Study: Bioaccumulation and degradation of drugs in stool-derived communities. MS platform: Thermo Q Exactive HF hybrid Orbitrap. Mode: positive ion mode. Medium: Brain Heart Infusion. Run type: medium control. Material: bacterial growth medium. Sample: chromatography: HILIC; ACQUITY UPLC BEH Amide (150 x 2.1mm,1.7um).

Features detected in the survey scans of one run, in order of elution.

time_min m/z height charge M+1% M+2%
1.55 118.1228 1.1e6 - - -
1.55 206.1023 1.1e6 - - -
1.55 111.0555 3.1e5 - - -
1.55 189.1023 1.7e5 - - -
1.56 104.1072 2.1e6 - - -
1.56 132.1383 5.6e5 - - -
1.56 180.1383 3.1e5 - - -
1.57 172.1332 8.9e5 - - -
1.57 344.2431 5.0e5 - - -
1.57 109.0763 4.3e5 - - -
1.57 245.0956 4.2e5 - - -
1.57 101.1076 2.9e5 - - -
1.57 206.0458 2.6e5 - - -
1.57 162.0913 2.2e5 - - -
1.57 155.1179 2.2e5 - - -
1.57 165.1135 2.2e5 - - -
1.57 289.0487 1.7e5 - - -
1.57 204.0867 1.7e5 - - -
1.57 142.1227 1.1e6 - - -
1.57 98.0967 1.1e6 - - -
1.57 164.1363 6.8e5 - - -
1.57 191.1642 2.8e5 - - -
1.57 267.1451 2.5e5 - - -
1.57 226.1186 2.3e5 - - -
1.57 326.1345 1.8e5 - - -
1.58 170.0634 2.0e6 - - -
1.58 167.0914 2.0e6 - - -
1.58 94.0572 1.9e6 - - -
1.58 107.0705 9.6e5 - - -
1.58 160.0757 5.1e5 - - -
1.58 184.1330 4.0e5 - - -
1.58 190.0767 2.0e5 - - -
1.59 196.1332 1.6e6 - - -
1.59 260.0586 9.1e5 - - -
1.59 200.9957 8.5e5 - - -
1.59 288.2073 8.3e5 - - -
1.59 97.9690 6.0e5 - - -
1.59 89.0601 5.8e5 - - -
1.59 182.1176 4.5e5 - - -
1.59 222.0761 1.0e6 - - -
